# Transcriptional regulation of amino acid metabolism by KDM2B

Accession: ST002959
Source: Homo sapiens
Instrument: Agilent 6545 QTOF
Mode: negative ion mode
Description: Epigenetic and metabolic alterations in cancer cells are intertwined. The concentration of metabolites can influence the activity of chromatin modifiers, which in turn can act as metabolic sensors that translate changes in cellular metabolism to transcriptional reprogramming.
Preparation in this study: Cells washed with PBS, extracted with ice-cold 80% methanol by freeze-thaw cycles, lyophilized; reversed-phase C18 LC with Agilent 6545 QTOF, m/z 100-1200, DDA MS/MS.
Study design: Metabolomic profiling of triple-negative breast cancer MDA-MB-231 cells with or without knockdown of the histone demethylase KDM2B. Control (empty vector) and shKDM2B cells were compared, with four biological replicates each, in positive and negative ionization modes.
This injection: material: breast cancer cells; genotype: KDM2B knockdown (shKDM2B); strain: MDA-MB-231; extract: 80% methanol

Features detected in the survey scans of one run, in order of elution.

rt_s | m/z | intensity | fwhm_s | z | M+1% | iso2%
522 | 223.0191 | 1.3e5 | 130 | 1 | 8 | -
522 | 185.0811 | 3.7e4 | 29 | - | - | -
523 | 407.2067 | 6.0e4 | 4 | 1 | 16 | 29
523 | 321.0568 | 4.4e4 | 11 | - | - | -
523 | 314.2089 | 3.5e4 | 4 | - | - | -
524 | 379.0866 | 2.6e5 | 4 | 2 | 39 | -
525 | 267.0513 | 1.7e5 | 4 | 1 | 14 | -
525 | 157.0496 | 4.6e4 | 109 | - | - | -
526 | 231.0052 | 6.9e4 | 9 | - | - | -
526 | 497.2402 | 4.4e4 | 4 | 1 | 23 | -
526 | 197.0812 | 4.2e4 | 11 | 1 | 9 | -
527 | 479.1616 | 7.8e4 | 4 | 1 | 25 | -
527 | 330.2033 | 5.6e4 | 4 | - | - | -
527 | 347.1346 | 2.2e5 | 5 | 1 | 16 | 3
527 | 257.1028 | 1.3e5 | 13 | - | - | -
527 | 986.9642 | 3.8e4 | 3 | 2 | 95 | -
530 | 152.9958 | 5.2e4 | 149 | - | - | -
530 | 372.2141 | 4.3e4 | 4 | - | - | -
531 | 224.9179 | 1.7e5 | 43 | - | - | -
531 | 303.0275 | 3.8e4 | 6 | - | - | -
532 | 364.1882 | 2.6e5 | 4 | 1 | 18 | 3
532 | 270.1167 | 8.3e4 | 4 | - | - | -
532 | 731.2892 | 5.2e4 | 5 | 2 | 69 | -
533 | 566.3101 | 7.3e4 | 5 | 1 | 42 | -
534 | 173.0447 | 8.8e4 | 21 | - | - | -
534 | 403.5557 | 5.8e4 | 79 | 1 | 10 | -
535 | 189.0174 | 5.7e4 | 14 | - | - | -
535 | 142.9894 | 4.8e4 | 25 | - | - | -
535 | 281.0456 | 4.0e4 | 10 | - | - | -
535 | 166.0135 | 4.0e4 | 6 | - | - | -
536 | 458.1066 | 1.9e5 | 5 | 1 | 25 | 10
536 | 235.0407 | 5.1e4 | 6 | - | - | -
536 | 274.0608 | 3.7e4 | 79 | - | - | -
537 | 257.0054 | 5.6e4 | 62 | - | - | -
537 | 171.0653 | 4.1e4 | 4 | - | - | -
537 | 387.0098 | 3.5e4 | 68 | - | - | -
537 | 374.2124 | 8.0e4 | 5 | - | - | -
537 | 191.0339 | 4.6e4 | 7 | - | - | -
537 | 185.0812 | 3.8e4 | 22 | - | - | -
538 | 229.1077 | 1.4e5 | 8 | - | - | -
538 | 222.0768 | 3.8e4 | 9 | - | - | -
540 | 274.1123 | 1.6e5 | 4 | - | - | -
540 | 256.1551 | 5.7e4 | 5 | - | - | -
540 | 642.7848 | 2.5e5 | 3 | 2 | 57 | -
540 | 372.1562 | 5.4e4 | 13 | - | - | -
540 | 235.0406 | 5.2e4 | 8 | - | - | -
541 | 144.9907 | 1.1e5 | 137 | - | - | -
541 | 462.1918 | 5.2e4 | 6 | 1 | 25 | -
541 | 345.0383 | 3.6e4 | 79 | - | - | -
542 | 479.1970 | 1.8e5 | 4 | 1 | 22 | -
542 | 164.9263 | 1.1e5 | 263 | - | - | -
543 | 192.9885 | 1.1e5 | 132 | - | - | -
543 | 289.0114 | 6.6e4 | 68 | - | - | -
543 | 176.9971 | 1.3e5 | 170 | - | - | -
543 | 231.0499 | 8.4e4 | 82 | - | - | -
543 | 281.0454 | 3.5e4 | 8 | - | - | -
544 | 336.9935 | 4.2e4 | 52 | - | - | -
544 | 315.1446 | 8.4e4 | 16 | 1 | 21 | -
545 | 188.9970 | 3.9e4 | 4 | - | - | -
546 | 697.3441 | 8.3e4 | 4 | 2 | 77 | -
546 | 253.1447 | 3.4e4 | 8 | 1 | 15 | -
546 | 526.7217 | 3.5e4 | 4 | 2 | 50 | -
547 | 712.3113 | 1.0e5 | 4 | 2 | 59 | -
548 | 573.1169 | 3.2e5 | 4 | 1 | 28 | 13
548 | 289.1018 | 1.2e5 | 3 | 1 | 16 | -
548 | 616.2419 | 6.7e4 | 6 | 2 | 68 | -
548 | 343.1400 | 5.8e4 | 7 | 1 | 21 | -
549 | 171.1018 | 3.5e4 | 6 | - | - | -
549 | 342.2395 | 8.3e4 | 4 | 1 | 20 | -
549 | 235.0223 | 4.7e4 | 13 | - | - | -
550 | 231.0867 | 1.1e5 | 7 | - | - | -
550 | 560.2333 | 1.1e5 | 5 | 2 | 62 | -
550 | 478.2431 | 3.9e4 | 4 | - | - | -
551 | 1078.0462 | 7.1e4 | 3 | 2 | 115 | -
551 | 283.0210 | 5.6e4 | 98 | - | - | -
551 | 289.1291 | 5.6e4 | 5 | - | - | -
552 | 293.0065 | 7.7e4 | 137 | - | - | -
552 | 934.1470 | 4.2e4 | 4 | 3 | 140 | -
553 | 513.1556 | 2.9e5 | 6 | 1 | 28 | -
553 | 286.9960 | 9.5e4 | 110 | - | - | -
553 | 143.0701 | 6.9e4 | 9 | - | - | -
553 | 462.1920 | 5.1e4 | 5 | 1 | 21 | -
554 | 265.0324 | 6.4e4 | 147 | - | - | -
554 | 934.8158 | 5.2e4 | 5 | - | - | -
554 | 256.1550 | 5.0e4 | 7 | - | - | -
554 | 179.0136 | 4.4e4 | 61 | - | - | -
555 | 192.0481 | 1.4e5 | 5 | - | - | -
555 | 401.0785 | 5.3e4 | 4 | - | - | -
555 | 335.1076 | 5.0e4 | 3 | - | - | -
556 | 173.0809 | 2.1e5 | 5 | - | - | -
556 | 415.0744 | 6.9e4 | 5 | 1 | 22 | -
556 | 438.1343 | 5.6e4 | 4 | 1 | 22 | -
556 | 795.3178 | 6.9e4 | 6 | 2 | 83 | -
557 | 247.0006 | 2.2e5 | 89 | - | - | -
557 | 779.4326 | 8.0e4 | 5 | 1 | 37 | 13
557 | 259.1183 | 6.1e4 | 19 | - | - | -
557 | 379.5879 | 5.5e4 | 5 | - | - | -
557 | 408.1243 | 3.8e4 | 5 | - | - | -
557 | 99.0073 | 3.7e4 | 7 | - | - | -
557 | 781.1603 | 3.7e4 | 5 | 1 | 21 | -
558 | 171.1018 | 3.7e4 | 5 | - | - | -
558 | 190.0375 | 3.9e4 | 17 | - | - | -
560 | 189.0179 | 5.2e4 | 13 | - | - | -
560 | 351.0085 | 8.3e4 | 37 | 1 | 13 | -
560 | 237.0350 | 6.3e4 | 95 | - | - | -
561 | 334.9973 | 6.8e4 | 104 | - | - | -
561 | 179.0342 | 5.5e4 | 9 | 1 | 14 | -
562 | 317.0062 | 7.6e4 | 213 | - | - | -
562 | 98.9476 | 3.8e4 | 12 | - | - | -
564 | 189.1122 | 1.4e5 | 5 | - | - | -
564 | 375.0999 | 1.1e5 | 5 | - | - | -
564 | 273.1242 | 7.6e4 | 5 | - | - | -
564 | 258.1707 | 7.5e4 | 4 | - | - | -
564 | 387.0781 | 2.3e5 | 7 | - | - | -
564 | 419.0894 | 1.0e5 | 6 | 1 | 24 | -
564 | 703.2107 | 9.6e4 | 4 | 1 | 33 | -
564 | 243.1234 | 9.1e4 | 9 | - | - | -
564 | 659.2235 | 7.3e4 | 4 | 1 | 40 | -
564 | 413.1353 | 3.8e4 | 5 | - | - | -
564 | 192.0336 | 3.5e4 | 13 | - | - | -
565 | 281.0053 | 4.5e4 | 12 | - | - | -
565 | 364.1883 | 2.4e5 | 4 | 1 | 21 | -
565 | 297.1346 | 8.1e4 | 4 | 1 | 14 | -
565 | 185.0811 | 3.9e4 | 7 | - | - | -
566 | 479.1597 | 1.5e5 | 4 | 1 | 25 | -
566 | 283.0002 | 5.0e4 | 2 | - | - | -
566 | 244.1550 | 3.7e4 | 4 | - | - | -
566 | 243.0059 | 3.6e4 | 29 | - | - | -
567 | 493.2674 | 4.6e4 | 5 | 1 | 29 | -
568 | 200.1283 | 1.3e5 | 7 | - | - | -
568 | 1051.5278 | 1.1e5 | 3 | 2 | 79 | -
568 | 315.1445 | 6.8e4 | 7 | 1 | 25 | -
569 | 273.1345 | 4.2e4 | 4 | - | - | -
570 | 609.2604 | 1.7e5 | 4 | 2 | 70 | -
570 | 297.0362 | 3.6e4 | 4 | - | - | -
572 | 206.9880 | 7.1e4 | 106 | - | - | -
572 | 615.2316 | 6.0e4 | 4 | 1 | 42 | -
573 | 375.1000 | 1.9e5 | 6 | 1 | 22 | 34
573 | 209.0034 | 1.5e5 | 106 | - | - | -
573 | 231.0499 | 1.2e5 | 38 | - | - | -
573 | 299.0162 | 5.9e4 | 234 | 1 | 13 | -
573 | 413.1356 | 4.6e4 | 6 | - | - | -
573 | 276.9917 | 3.2e5 | 147 | - | - | -
573 | 373.0840 | 3.2e5 | 5 | 1 | 19 | -
573 | 387.0780 | 2.4e5 | 5 | 1 | 19 | 38
573 | 659.2235 | 1.7e5 | 4 | 1 | 34 | 13
573 | 703.2106 | 1.5e5 | 4 | 1 | 38 | 13
573 | 228.9898 | 1.5e5 | 96 | - | - | -
573 | 255.0261 | 1.4e5 | 95 | - | - | -
573 | 273.1249 | 1.2e5 | 4 | - | - | -
573 | 192.0480 | 5.7e4 | 3 | - | - | -
573 | 191.0340 | 5.3e4 | 8 | - | - | -
573 | 297.1346 | 4.4e4 | 8 | 1 | 16 | -
573 | 281.0455 | 4.1e4 | 8 | - | - | -
573 | 449.0815 | 3.8e4 | 4 | - | - | -
573 | 142.0497 | 3.6e4 | 6 | - | - | -
574 | 333.0184 | 1.1e5 | 41 | - | - | -
574 | 258.1708 | 6.6e4 | 5 | - | - | -
574 | 331.0226 | 6.4e4 | 170 | - | - | -
574 | 435.0539 | 5.4e4 | 5 | 1 | 18 | -
574 | 350.0518 | 4.5e4 | 70 | - | - | -
575 | 513.1556 | 2.9e5 | 5 | 1 | 24 | 6
575 | 289.0117 | 7.4e4 | 109 | - | - | -
575 | 454.1116 | 4.8e4 | 5 | - | - | -
575 | 281.0053 | 4.4e4 | 12 | - | - | -
576 | 271.1185 | 4.7e4 | 126 | - | - | -
576 | 165.0373 | 5.4e4 | 85 | - | - | -
577 | 350.1182 | 7.1e4 | 3 | - | - | -
577 | 317.1238 | 3.7e4 | 12 | - | - | -
579 | 361.1503 | 5.7e4 | 6 | 1 | 24 | -
579 | 189.1121 | 1.5e5 | 5 | - | - | -
580 | 211.0967 | 4.4e4 | 4 | - | - | -
580 | 389.0918 | 4.2e4 | 3 | 1 | 20 | -
581 | 866.3568 | 2.3e5 | 5 | 2 | 75 | -
581 | 438.1342 | 1.2e5 | 4 | 1 | 19 | -
582 | 387.0096 | 3.7e4 | 24 | - | - | -
582 | 241.0104 | 2.8e5 | 211 | - | - | -
582 | 477.2724 | 1.6e5 | 3 | 1 | 22 | -
582 | 243.1234 | 1.5e5 | 8 | - | - | -
582 | 257.1396 | 7.3e4 | 10 | - | - | -
582 | 532.1087 | 4.2e4 | 5 | 1 | 36 | -
583 | 287.0322 | 7.8e4 | 6 | - | - | -
583 | 99.0073 | 4.1e4 | 15 | - | - | -
584 | 333.0184 | 1.1e5 | 10 | 1 | 12 | -
584 | 356.2557 | 5.6e4 | 4 | 1 | 22 | -
585 | 511.1328 | 8.5e4 | 4 | 1 | 24 | -
585 | 914.4676 | 3.6e4 | 5 | 2 | 118 | -
585 | 891.4640 | 9.8e4 | 4 | 2 | 87 | -
585 | 191.0339 | 5.7e4 | 7 | - | - | -
585 | 294.9822 | 4.2e4 | 28 | - | - | -
587 | 408.1242 | 6.8e4 | 5 | - | - | -
588 | 801.8345 | 1.0e5 | 6 | 2 | 87 | -
588 | 563.7278 | 3.6e4 | 5 | 2 | 46 | -
589 | 188.9969 | 3.6e4 | 5 | - | - | -
589 | 245.1395 | 4.9e4 | 4 | - | - | -
589 | 885.8649 | 3.6e4 | 4 | 2 | 88 | -
590 | 255.1141 | 2.7e5 | 4 | - | - | -
590 | 377.0436 | 3.8e4 | 27 | - | - | -
591 | 359.1346 | 1.2e5 | 4 | 1 | 17 | -
591 | 229.1077 | 4.8e4 | 16 | - | - | -
